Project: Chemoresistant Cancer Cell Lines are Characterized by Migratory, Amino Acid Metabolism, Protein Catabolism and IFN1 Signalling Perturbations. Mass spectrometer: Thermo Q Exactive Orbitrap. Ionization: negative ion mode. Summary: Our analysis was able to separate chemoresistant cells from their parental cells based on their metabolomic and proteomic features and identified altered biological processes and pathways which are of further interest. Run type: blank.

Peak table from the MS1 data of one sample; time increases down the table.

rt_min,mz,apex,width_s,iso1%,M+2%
28.95,200.173,1.4e5,57,-,-
28.95,152.919,1.2e5,33,-,-
28.95,191.869,1.1e5,38,-,-
28.95,360.712,1.0e5,16,-,-
28.96,464.571,1.8e5,12,-,-
28.96,339.748,1.4e5,15,-,-
28.99,187.899,2.0e5,19,-,-
28.99,254.864,1.3e5,15,-,-
29.01,320.720,5.1e5,79,-,-
29.01,398.654,3.7e5,65,-,-
29.01,180.918,1.7e5,64,-,-
29.01,289.760,1.3e5,31,-,-
29.02,203.819,2.9e5,27,-,-
29.02,121.950,2.5e5,65,-,-
29.02,115.076,1.1e5,36,-,-
29.04,340.729,6.0e5,78,-,-
29.04,283.766,4.7e5,52,-,-
29.04,187.852,4.1e5,125,-,-
29.04,185.901,2.1e5,18,-,-
29.04,203.871,1.8e5,18,-,-
29.04,337.768,1.8e5,56,-,-
29.04,468.622,1.7e5,82,-,-
29.04,280.781,1.2e5,12,-,-
29.05,89.024,6.4e5,110,-,-
29.05,336.732,5.2e5,69,-,-
29.05,287.762,4.2e5,63,-,-
29.05,204.847,1.7e5,88,-,-
29.05,202.153,1.6e5,41,-,-
29.05,402.704,1.4e5,16,-,-
29.05,334.771,1.2e5,12,-,-
29.05,92.067,1.1e5,19,-,-
29.07,353.200,1.6e5,12,-,-
29.07,213.186,1.4e5,17,-,-
29.07,216.795,1.3e5,40,-,-
29.07,369.727,1.3e5,9,-,-
29.07,312.783,1.0e5,7,-,-
29.07,159.030,1.0e5,5,-,-
29.08,552.552,1.9e5,21,-,-
29.08,466.624,1.7e5,50,-,-
29.08,139.897,1.5e5,53,-,-
29.08,233.827,1.2e5,14,-,-
29.10,690.409,1.2e5,12,-,-
29.11,185.840,4.3e5,5,-,-
29.11,185.890,4.0e5,10,-,-
29.11,187.889,3.9e5,17,-,-
29.11,205.848,3.8e5,14,-,-
29.11,205.858,3.6e5,14,-,-
29.11,205.799,3.5e5,5,-,-
29.11,203.802,3.2e5,9,-,-
29.11,294.730,2.0e5,21,-,-
29.11,96.924,1.4e5,26,-,-
29.11,98.939,1.4e5,18,-,-
29.11,656.464,1.3e5,7,-,-
29.13,146.054,1.1e5,6,-,-
29.15,356.730,1.3e5,6,-,-
29.16,185.885,5.2e5,148,-,-
29.16,187.884,5.1e5,164,-,-
29.16,235.858,1.9e5,16,-,-
29.16,279.834,1.6e5,15,-,-
29.16,237.856,1.5e5,6,-,-
29.18,451.875,1.0e5,14,-,-
29.19,550.553,1.7e5,70,-,-
29.19,115.040,1.2e5,6,-,-
29.21,269.248,1.5e5,21,-,-
29.21,360.712,1.3e5,11,-,-
29.21,200.173,1.3e5,12,-,-
29.22,187.838,4.1e5,12,-,-
29.22,177.858,1.7e5,61,-,-
29.22,515.333,1.6e5,18,-,-
29.22,260.850,1.4e5,90,-,-
29.24,187.880,4.5e5,130,-,-
29.24,279.800,1.7e5,14,-,-
29.24,692.406,1.2e5,8,-,-
29.25,548.553,1.4e5,11,-,-
29.27,374.697,5.2e5,71,-,-
29.27,390.665,1.8e5,12,-,-
29.28,115.076,1.3e5,15,-,-
29.30,205.794,2.0e5,8,-,-
29.31,214.859,5.2e5,99,-,-
29.31,170.997,1.4e5,19,-,-
29.31,141.894,1.1e5,13,-,-
29.33,262.794,1.8e5,9,-,-
29.33,189.837,1.6e5,50,-,-
29.33,202.850,1.2e5,12,-,-
29.34,203.867,2.5e5,6,-,-
29.34,185.835,2.4e5,11,-,-
29.34,187.832,1.9e5,8,-,-
29.34,203.796,1.6e5,8,-,-
29.36,205.865,3.3e5,6,-,-
29.36,185.896,3.2e5,6,-,-
29.36,187.895,2.7e5,6,-,-
29.36,187.843,2.3e5,35,-,-
29.37,188.829,1.3e5,18,-,-
29.39,262.848,1.0e5,19,-,-
29.40,203.870,2.5e5,12,-,-
29.42,186.864,3.1e5,8,-,-
29.42,207.850,1.7e5,6,-,-
29.42,178.858,1.7e5,18,-,-
29.42,269.796,1.4e5,19,-,-
29.42,106.939,1.1e5,12,-,-
29.43,323.782,4.7e5,87,-,-
29.43,205.805,2.6e5,22,-,-
29.43,185.845,2.6e5,22,-,-
29.43,402.704,1.7e5,36,-,-
29.43,123.906,1.4e5,23,-,-
29.45,466.623,1.4e5,5,-,-
29.45,98.967,1.3e5,23,-,-
29.46,289.760,1.3e5,13,-,-
29.46,360.712,1.1e5,11,-,-
29.48,185.850,4.6e5,10,-,-
29.48,372.699,2.7e5,52,-,-
29.48,105.930,2.0e5,45,-,-
29.49,168.865,3.4e5,101,-,-
29.49,141.915,1.7e5,67,-,-
29.51,319.785,7.4e5,101,-,-
29.51,187.838,3.4e5,34,-,-
29.51,205.799,3.0e5,7,-,-
29.51,185.840,2.5e5,12,-,-
29.51,203.802,2.4e5,23,-,-
29.51,237.857,1.7e5,25,-,-
29.51,186.831,1.3e5,21,-,-
29.51,107.937,1.2e5,61,-,-
29.51,335.769,1.1e5,5,-,-
29.52,376.695,3.9e5,68,-,-
29.52,235.858,1.7e5,20,-,-
29.52,114.932,1.3e5,6,-,-
29.54,378.693,2.0e5,67,-,-
29.54,207.797,1.1e5,5,-,-
29.55,104.952,1.1e5,5,-,-
29.57,119.951,4.9e5,89,-,-
29.57,92.067,1.3e5,33,-,-
29.59,115.076,1.4e5,12,-,-
29.60,205.848,4.2e5,6,-,-
29.62,279.834,1.9e5,50,-,-
29.62,194.877,1.5e5,9,-,-
29.63,186.905,8.5e5,140,-,-
29.63,275.838,7.4e5,71,-,-
29.63,248.819,7.2e5,88,-,-
29.63,231.829,1.2e5,13,-,-
29.65,252.815,4.5e5,57,-,-
29.65,228.839,3.5e5,35,-,-
29.65,280.781,1.4e5,15,-,-
29.65,245.986,1.4e5,11,-,-
29.66,277.836,7.8e5,71,-,-
29.68,334.771,1.3e5,9,-,-
29.69,106.939,1.4e5,12,-,-
29.71,404.702,2.5e5,38,-,-
29.72,205.848,4.8e5,20,-,-
29.72,185.890,2.8e5,47,-,-
29.72,187.889,2.6e5,21,-,-
29.74,178.858,1.6e5,10,-,-
29.74,546.501,1.5e5,17,-,-
29.75,225.149,1.5e5,28,-,-
29.75,550.554,1.5e5,10,-,-
29.75,170.997,1.4e5,13,-,-
29.75,177.858,1.3e5,6,-,-
29.75,260.850,1.3e5,15,-,-
29.75,453.334,1.2e5,9,-,-
29.77,98.937,1.8e5,89,-,-
29.77,269.797,1.1e5,7,-,-
29.77,319.769,1.1e5,8,-,-
29.78,302.796,1.9e5,81,-,-
29.78,466.624,1.8e5,48,-,-
29.80,369.944,1.4e5,14,-,-
29.80,481.594,1.2e5,12,-,-
29.81,205.858,2.8e5,29,-,-
29.81,205.799,2.5e5,6,-,-
29.81,294.810,1.8e5,8,-,-
29.81,294.709,1.7e5,11,-,-
29.81,360.712,1.5e5,14,-,-
29.81,233.827,1.4e5,17,-,-
29.83,205.816,4.1e5,130,-,-
29.83,282.832,1.4e5,16,-,-
29.84,465.627,2.2e5,29,-,-
29.86,326.768,2.0e5,121,-,-
29.87,188.903,4.1e5,59,-,-
29.87,141.915,1.7e5,37,-,-
29.89,203.819,3.4e5,97,-,-
29.89,741.503,1.9e5,43,-,-
29.89,207.862,1.2e5,8,-,-
29.89,178.872,1.1e5,16,-,-
29.91,235.858,1.9e5,16,-,-
29.92,139.917,2.0e5,16,-,-
29.94,115.076,1.3e5,12,-,-
29.95,485.590,1.2e5,10,-,-
29.97,185.895,2.7e5,8,-,-
29.97,187.894,2.3e5,12,-,-
29.97,339.749,2.0e5,107,-,-
29.97,294.819,1.5e5,8,-,-
29.97,284.830,1.3e5,17,-,-
29.98,205.864,3.1e5,13,-,-
29.98,203.866,2.7e5,11,-,-
29.98,205.794,2.0e5,4,-,-
29.98,245.986,1.6e5,9,-,-
29.98,508.561,1.4e5,13,-,-
29.98,185.836,1.4e5,5,-,-
29.98,141.895,1.3e5,10,-,-
30.00,406.701,2.4e5,128,-,-
30.00,203.796,1.6e5,6,-,-
30.00,278.784,1.3e5,133,-,-
